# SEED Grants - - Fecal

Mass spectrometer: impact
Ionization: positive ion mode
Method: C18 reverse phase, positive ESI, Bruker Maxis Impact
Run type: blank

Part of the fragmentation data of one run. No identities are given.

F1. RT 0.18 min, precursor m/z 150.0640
77.040 22
95.049 24
96.054 5
105.036 100
116.995 5

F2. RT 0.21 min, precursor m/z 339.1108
105.033 12
163.076 14
252.911 5
258.962 10
270.924 5
276.974 4
290.897 9
308.905 10
337.106 100
339.109 6

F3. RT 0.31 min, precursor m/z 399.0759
105.033 23
149.061 61
179.002 19
197.012 36
215.023 64
267.053 19
285.066 13
337.104 100
338.110 26
399.075 18

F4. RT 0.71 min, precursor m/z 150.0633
77.039 16
95.049 23
99.003 5
105.007 4
105.035 100
106.035 7
142.992 5

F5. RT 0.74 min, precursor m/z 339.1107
105.035 16
163.074 13
215.023 9
258.961 13
270.922 9
290.903 6
299.908 6
308.908 17
337.106 100
337.212 4

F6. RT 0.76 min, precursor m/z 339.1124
105.033 6
163.077 5
215.022 5
242.925 5
258.964 16
270.915 5
276.974 5
308.909 10
337.105 100
339.112 6

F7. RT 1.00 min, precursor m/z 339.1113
105.035 9
163.074 9
199.000 4
215.021 4
258.961 13
290.900 8
299.905 4
308.910 7
337.105 100

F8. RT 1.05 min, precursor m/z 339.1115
105.033 13
233.965 6
252.913 6
258.963 20
276.971 6
290.899 9
299.907 7
308.908 14
337.105 100
339.110 6

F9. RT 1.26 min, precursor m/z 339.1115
105.034 6
163.076 10
215.022 5
258.962 14
290.899 7
308.910 9
337.104 100

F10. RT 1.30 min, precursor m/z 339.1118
105.036 13
215.025 6
258.964 11
269.927 5
290.902 5
308.900 6
337.049 4
337.107 100

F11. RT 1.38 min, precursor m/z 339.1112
105.033 11
163.076 12
215.024 7
258.965 16
269.923 6
272.890 7
290.897 8
299.904 6
308.909 10
337.104 100

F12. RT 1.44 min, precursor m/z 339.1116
105.033 11
163.073 6
179.003 5
197.014 4
258.965 13
260.919 6
296.917 4
308.907 6
310.909 5
337.105 100

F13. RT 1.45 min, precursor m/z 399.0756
105.032 7
149.061 37
150.061 7
179.003 7
197.013 14
215.022 34
285.062 10
337.106 100
338.110 15
399.077 10

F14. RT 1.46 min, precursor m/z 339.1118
105.035 14
163.075 9
215.022 7
252.921 7
258.962 11
276.971 6
290.898 7
308.912 9
337.107 100
339.111 7

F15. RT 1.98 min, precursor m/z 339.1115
105.033 5
163.076 6
215.025 7
233.968 5
258.962 12
276.975 5
308.908 12
314.927 4
337.105 100
339.112 5

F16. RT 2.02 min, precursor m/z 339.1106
105.034 11
163.075 12
258.961 9
269.922 6
290.899 6
296.910 4
299.906 14
308.907 8
337.106 100

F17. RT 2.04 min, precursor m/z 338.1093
179.004 16
215.026 33
270.928 17
276.910 33
290.897 27
294.918 68
308.911 28
312.929 45
320.900 13
338.108 100

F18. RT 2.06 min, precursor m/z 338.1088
197.014 26
258.964 45
260.917 18
269.920 27
276.908 22
290.900 29
294.919 51
308.912 27
312.928 39
338.108 100

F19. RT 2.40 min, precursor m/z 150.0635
77.039 16
78.997 5
95.049 41
97.009 7
99.004 8
105.035 100

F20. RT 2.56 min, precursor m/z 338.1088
258.916 13
258.969 26
270.921 12
276.908 19
290.897 28
294.915 26
295.921 14
308.907 28
312.930 46
338.110 100

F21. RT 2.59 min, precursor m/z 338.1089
197.013 18
215.024 27
258.965 24
270.919 21
290.900 21
294.921 100
296.916 18
308.908 25
312.931 58
338.107 100

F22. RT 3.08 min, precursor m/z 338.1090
215.023 30
258.964 32
276.914 17
290.900 12
294.919 52
296.919 15
308.907 16
312.903 15
312.931 42
338.110 100

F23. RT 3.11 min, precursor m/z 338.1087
215.023 16
258.964 32
276.912 24
290.897 17
294.917 48
308.906 20
312.931 30
313.928 15
314.925 11
338.108 100

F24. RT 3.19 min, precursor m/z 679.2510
337.105 51
338.112 9
365.136 100
366.141 22
367.143 5

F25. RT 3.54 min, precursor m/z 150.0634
77.039 24
95.049 40
99.003 9
105.035 100
106.046 9
122.019 9
134.996 5

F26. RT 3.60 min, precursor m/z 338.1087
197.013 17
198.996 18
215.024 32
258.901 14
258.969 26
276.904 16
294.920 56
308.906 22
312.928 41
338.110 100

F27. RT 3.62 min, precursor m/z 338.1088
179.002 13
197.012 13
215.025 11
258.966 20
276.910 15
294.919 33
299.902 11
308.909 14
312.927 38
338.109 100

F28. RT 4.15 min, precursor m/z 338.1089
197.012 17
215.025 15
258.963 32
270.938 13
294.920 42
299.924 14
308.912 13
312.934 35
314.927 13
338.110 100

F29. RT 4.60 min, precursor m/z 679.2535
337.106 50
338.109 12
365.138 100
366.137 26

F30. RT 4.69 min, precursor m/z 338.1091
215.024 16
233.968 10
258.963 27
276.909 11
277.910 11
290.898 19
294.916 31
308.906 15
312.933 14
338.112 100

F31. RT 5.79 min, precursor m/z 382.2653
171.063 100
173.079 34
299.901 11
382.267 72

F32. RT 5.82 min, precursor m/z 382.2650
171.063 100
172.067 10
173.078 27
174.084 4
382.267 85

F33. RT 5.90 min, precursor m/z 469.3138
127.037 3
171.061 5
173.079 4
215.088 7
217.107 3
259.116 33
260.120 7
261.128 7
337.107 5
469.315 100

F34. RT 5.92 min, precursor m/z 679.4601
337.107 23
338.104 2
365.138 38
366.139 11
679.459 100

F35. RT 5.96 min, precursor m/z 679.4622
337.107 45
338.110 13
365.139 100
366.142 27
679.462 80

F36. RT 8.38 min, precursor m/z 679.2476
337.104 49
338.107 11
365.137 100
366.140 26

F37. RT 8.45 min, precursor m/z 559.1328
288.923 4
308.903 7
322.868 5
330.889 4
559.132 100

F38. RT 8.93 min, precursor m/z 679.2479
337.105 41
338.110 9
339.113 5
365.137 100
366.143 17

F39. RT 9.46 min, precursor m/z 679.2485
337.106 53
338.109 8
365.138 100
366.140 21

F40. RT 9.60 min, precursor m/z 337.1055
135.005 4
335.186 10
337.105 100

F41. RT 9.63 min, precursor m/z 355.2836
90.976 11
216.924 7
355.282 100

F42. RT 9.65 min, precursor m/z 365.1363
90.976 73
158.964 42
161.019 6
184.887 10
226.950 9
363.204 5
365.135 100

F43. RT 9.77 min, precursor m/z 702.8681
158.964 28
184.073 13
195.006 10
226.952 100
294.945 9
362.924 22
365.138 22
699.221 6
700.600 6

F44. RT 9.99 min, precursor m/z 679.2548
216.922 4
226.954 7
337.106 40
338.110 11
365.137 100
366.139 16

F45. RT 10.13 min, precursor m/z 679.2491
158.965 4
226.950 6
337.106 51
338.106 13
365.136 100
366.138 23
367.142 7
677.455 5

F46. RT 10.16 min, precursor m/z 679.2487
216.928 4
226.952 12
337.105 49
338.107 12
365.136 100
366.140 24

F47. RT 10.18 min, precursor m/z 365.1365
90.977 87
158.964 71
161.019 8
226.953 30
243.102 7
363.215 7
365.135 100

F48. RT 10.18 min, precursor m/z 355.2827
80.947 7
82.944 7
90.976 14
355.282 100

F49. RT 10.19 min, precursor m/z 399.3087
129.988 10
399.308 100

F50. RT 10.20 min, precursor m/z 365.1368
90.977 100
158.965 48
184.888 6
226.953 12
243.096 4
365.137 70

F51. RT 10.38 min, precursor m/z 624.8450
158.964 8
216.921 13
218.920 4
226.950 27
540.004 7
622.028 100
623.031 13

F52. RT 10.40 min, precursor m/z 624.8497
90.977 7
158.963 7
216.924 17
226.952 28
352.900 5
477.987 4
540.007 13
558.018 4
622.028 100
623.034 15

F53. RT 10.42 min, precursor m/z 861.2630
158.964 2
216.930 3
226.951 7
233.176 2
256.959 3
352.898 3
525.347 3
583.415 2
845.573 2
861.267 100

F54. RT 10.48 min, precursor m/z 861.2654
90.976 3
216.924 3
218.917 2
226.952 9
265.961 3
337.108 3
795.544 2
845.330 2
858.191 2
861.268 100

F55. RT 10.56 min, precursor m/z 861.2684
158.965 5
216.921 3
226.952 7
265.964 4
352.895 2
467.308 3
641.433 2
795.540 2
859.550 2
861.266 100

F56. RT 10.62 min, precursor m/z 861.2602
90.978 2
158.964 2
226.952 6
467.308 2
554.374 1
641.427 2
795.541 2
845.822 2
859.331 2
861.263 100

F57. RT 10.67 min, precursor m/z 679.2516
90.976 6
158.966 6
226.955 5
337.105 51
338.108 15
365.137 100
366.140 28

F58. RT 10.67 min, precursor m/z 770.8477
90.977 5
158.964 16
226.951 100
227.958 4
294.937 5
362.925 24
430.915 15
768.531 6
768.776 6
769.029 7

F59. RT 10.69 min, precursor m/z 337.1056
135.000 5
335.185 14
337.106 100

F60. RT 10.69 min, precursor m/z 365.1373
90.977 91
105.034 6
158.964 60
161.019 5
163.077 4
226.952 19
243.101 4
363.213 4
365.137 100

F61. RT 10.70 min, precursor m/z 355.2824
80.948 11
90.977 21
158.965 6
226.953 6
353.223 3
355.283 100

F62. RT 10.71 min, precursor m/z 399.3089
90.977 4
129.987 12
399.307 100

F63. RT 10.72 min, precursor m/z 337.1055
135.002 3
335.180 11
337.107 100

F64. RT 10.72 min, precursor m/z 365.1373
90.976 81
158.965 41
226.952 26
243.100 8
365.137 100

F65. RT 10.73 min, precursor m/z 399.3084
90.977 5
129.989 17
337.107 4
399.310 100

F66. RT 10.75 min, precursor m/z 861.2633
158.966 3
216.922 3
226.954 7
265.963 3
352.905 2
362.925 3
554.373 2
583.393 2
845.321 2
861.267 100

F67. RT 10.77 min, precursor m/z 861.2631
135.003 2
226.952 7
352.899 2
409.266 2
420.882 2
554.861 2
845.556 2
846.319 2
859.087 2
861.265 100

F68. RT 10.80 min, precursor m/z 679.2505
158.966 5
226.953 10
337.104 55
338.110 9
365.137 100
366.141 21

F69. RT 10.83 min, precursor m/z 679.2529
158.965 6
226.953 7
265.960 4
270.978 4
337.106 49
338.108 15
365.135 100
366.140 23
677.209 4

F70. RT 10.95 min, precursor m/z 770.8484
90.975 8
158.963 17
226.953 100
265.967 5
294.936 7
362.925 19
430.918 12
768.033 5
768.294 4
769.022 5

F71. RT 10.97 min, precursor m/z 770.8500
158.965 18
226.952 100
265.965 5
294.939 6
362.925 24
430.914 15
768.024 6
768.271 5
768.529 5
768.779 5

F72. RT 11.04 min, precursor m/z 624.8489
90.977 6
158.964 10
216.922 20
218.921 5
226.953 33
477.989 6
540.006 15
558.016 5
622.029 100
623.034 20

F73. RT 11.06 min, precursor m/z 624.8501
90.976 6
129.987 5
158.965 17
216.924 14
226.952 29
477.987 7
540.001 8
558.019 6
622.030 100
623.035 13

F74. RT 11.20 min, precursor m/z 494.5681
90.976 31
158.964 70
226.950 44
494.566 100

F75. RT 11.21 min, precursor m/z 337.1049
135.004 4
335.179 10
337.105 100

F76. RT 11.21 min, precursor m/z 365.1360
90.977 71
158.964 55
226.953 29
243.097 7
365.135 100

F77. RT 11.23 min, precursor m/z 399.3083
129.987 24
197.974 5
399.308 100

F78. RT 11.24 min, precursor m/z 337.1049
335.182 15
337.104 100

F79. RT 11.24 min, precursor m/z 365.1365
90.976 81
158.965 48
226.952 22
365.137 100

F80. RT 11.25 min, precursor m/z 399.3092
90.978 5
129.987 26
337.110 4
399.308 100

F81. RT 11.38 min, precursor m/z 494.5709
90.977 40
158.964 58
226.953 33
494.567 100

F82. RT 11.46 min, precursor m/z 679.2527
158.964 12
226.952 11
337.106 41
338.105 13
365.135 100
366.141 26
676.962 5
677.218 9
677.467 7
677.721 6

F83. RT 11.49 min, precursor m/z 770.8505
90.979 5
158.964 17
226.952 100
227.956 4
294.939 9
362.926 29
430.912 13
767.781 6

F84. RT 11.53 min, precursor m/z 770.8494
90.977 5
158.965 16
226.951 100
227.956 5
294.940 9
362.926 22
430.914 15
768.034 6

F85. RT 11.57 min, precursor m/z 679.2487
158.964 7
226.952 13
270.979 4
337.105 54
338.108 8
365.136 100
366.142 17
676.969 6
677.468 5

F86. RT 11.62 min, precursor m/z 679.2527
158.965 8
226.955 9
270.976 6
337.105 55
338.104 11
365.137 100
366.142 35
676.963 6
677.213 7
677.461 7

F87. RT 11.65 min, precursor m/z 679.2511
135.003 7
158.965 5
226.952 12
270.978 7
337.106 51
338.108 4
365.136 100
366.140 21
677.209 7
677.474 5

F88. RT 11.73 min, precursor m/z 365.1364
90.977 100
105.035 8
129.987 4
158.964 70
226.952 44
243.102 8
365.137 94

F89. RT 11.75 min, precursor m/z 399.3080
129.987 21
158.966 4
197.973 5
265.962 3
397.287 4
399.309 100

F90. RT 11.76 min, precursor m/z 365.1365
90.977 100
105.033 4
158.964 62
226.953 26
243.101 7
365.136 96

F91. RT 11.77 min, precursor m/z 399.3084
90.975 4
129.988 24
226.952 3
265.965 3
397.291 5
399.308 100

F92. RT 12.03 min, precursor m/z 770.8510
90.975 8
158.965 22
226.952 100
294.941 9
362.926 21
430.914 15

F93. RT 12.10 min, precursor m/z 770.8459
90.977 5
148.003 5
158.964 14
226.952 100
227.957 5
294.942 9
362.926 17
430.913 14
488.283 5
767.529 5

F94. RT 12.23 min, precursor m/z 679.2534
300.914 4
337.105 51
338.109 12
350.893 7
365.136 100
366.141 26
